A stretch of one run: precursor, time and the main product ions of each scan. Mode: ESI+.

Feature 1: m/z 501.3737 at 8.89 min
> 40 %: 501.3749 | 10–40 %: 299.0325 345.3305 | ≤ 10 %: 153.0559 159.0070 227.1449 245.0368 261.0346 272.8798 281.9520 304.9879 306.9199 344.2256 353.9003 359.2254 365.2137 389.1552 396.9239 397.7689 400.8709 419.2469 421.8671 437.1229 458.9849 474.8962 477.2367 479.1908 483.0060

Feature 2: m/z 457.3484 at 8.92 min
> 40 %: 457.3492 | 10–40 %: 143.0967 180.1444 264.2632 | ≤ 10 %: 124.9985 162.9467 189.9190 192.9175 208.0642 209.9112 227.1270 229.0717 237.0192 241.9650 242.9695 255.1423 261.1389 272.9949 284.9543 289.1353 348.3737 355.1070 368.2322 387.4768 389.1789 404.3812 424.8319 440.8759

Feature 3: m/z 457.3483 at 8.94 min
> 40 %: 457.3459 | 10–40 %: 283.2569 377.7604 | ≤ 10 %: 144.0052 151.0168 154.9478 162.0151 165.0436 184.0734 206.0738 225.9860 258.8880 261.1407 262.1548 288.0736 300.9178 316.2927 321.2067 330.0752 353.8630 358.7956 363.1363 387.2340 389.1671 404.8095 405.0578 414.3186 425.2873

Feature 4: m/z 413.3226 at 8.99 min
> 40 %: 413.3230 | 10–40 %: 177.9557 185.0796 260.9998 272.8870 278.2920 295.1875 316.1801 325.0424 325.2325 325.8897 332.2355 332.6863 339.2157 355.2127 357.2298 370.1794 377.3203 | ≤ 10 %: 133.0638 149.0474 154.9481 155.1067 218.0364 218.0775 269.8282 309.3276 341.1869 342.2397

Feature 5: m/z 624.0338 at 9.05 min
> 40 %: 622.0289 | 10–40 %: 540.0054 | ≤ 10 %: 331.9516 393.9703 413.9736 455.9850 475.9931 477.9890 541.0044 558.0148 624.0361

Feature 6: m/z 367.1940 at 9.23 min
> 40 %: 367.1935 | 10–40 %: 105.0008 215.0527 299.1878 | ≤ 10 %: 95.0927 97.9691 117.0737 123.0174 124.0884 131.0830 140.0140 149.0255 154.0056 157.9750 160.0429 165.0274 167.0415 175.0367 179.0440 205.0583 209.0463 221.1446 228.0565 236.0860 249.0770 257.0851 267.0903 281.1747

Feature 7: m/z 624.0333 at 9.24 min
> 40 %: 622.0298 | 10–40 %: 540.0066 | ≤ 10 %: 331.9530 393.9702 413.9767 415.9728 455.9862 475.9908 477.9893 541.0128 558.0170 624.0356

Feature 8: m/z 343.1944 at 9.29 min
> 40 %: 343.1950 | ≤ 10 %: 105.0031 117.0695 119.0142 131.0831 132.0556 147.1173 165.0211 177.1655 178.1709 183.0368 188.1054 193.0492 193.0866 201.0503 203.0315 223.0717 229.0752 230.0824 231.1341 249.0818 255.8490 271.1473 282.1298 285.0926 315.1618 321.1218 341.2789

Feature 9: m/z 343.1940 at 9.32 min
> 40 %: 343.1943 | 10–40 %: 119.0181 337.2048 | ≤ 10 %: 110.9764 119.0843 123.0145 123.0417 131.0239 137.0265 153.0228 166.0323 189.0448 193.0514 193.0893 194.0299 211.0651 222.0533 240.2324 244.0539 263.0892 267.1575 279.0960 287.2325 303.2196 319.1965 321.2243 338.2048 341.1708

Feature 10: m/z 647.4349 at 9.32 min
> 40 %: 343.1942 | 10–40 %: 344.1969 361.2043 362.2086 | ≤ 10 %: 327.2165 328.2227 345.1998 365.1917 367.1936 384.2208 385.2220

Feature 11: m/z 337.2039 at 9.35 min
> 40 %: 170.9948 185.0128 319.1947 337.2044 | 10–40 %: 130.9992 136.9887 140.9824 142.9788 143.0008 152.9943 154.9615 156.9801 167.0089 168.9956 171.0300 174.9902 181.0525 187.0038 189.0064 190.9978 197.0124 199.0237 201.0016 203.0212 219.0129 221.0824 223.0218 320.2051

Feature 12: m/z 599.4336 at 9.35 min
> 40 %: 319.1935 337.2040 | 10–40 %: 338.2061 | ≤ 10 %: 320.1968 321.2220 337.4136 339.2079 355.2153 356.2213 360.2186 361.2168

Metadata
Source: Homo sapiens
Mass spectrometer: maXis
Study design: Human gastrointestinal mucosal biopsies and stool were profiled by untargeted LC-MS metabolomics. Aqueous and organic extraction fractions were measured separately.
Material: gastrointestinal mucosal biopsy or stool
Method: organic extract, maXis
Dataset: Human dataset
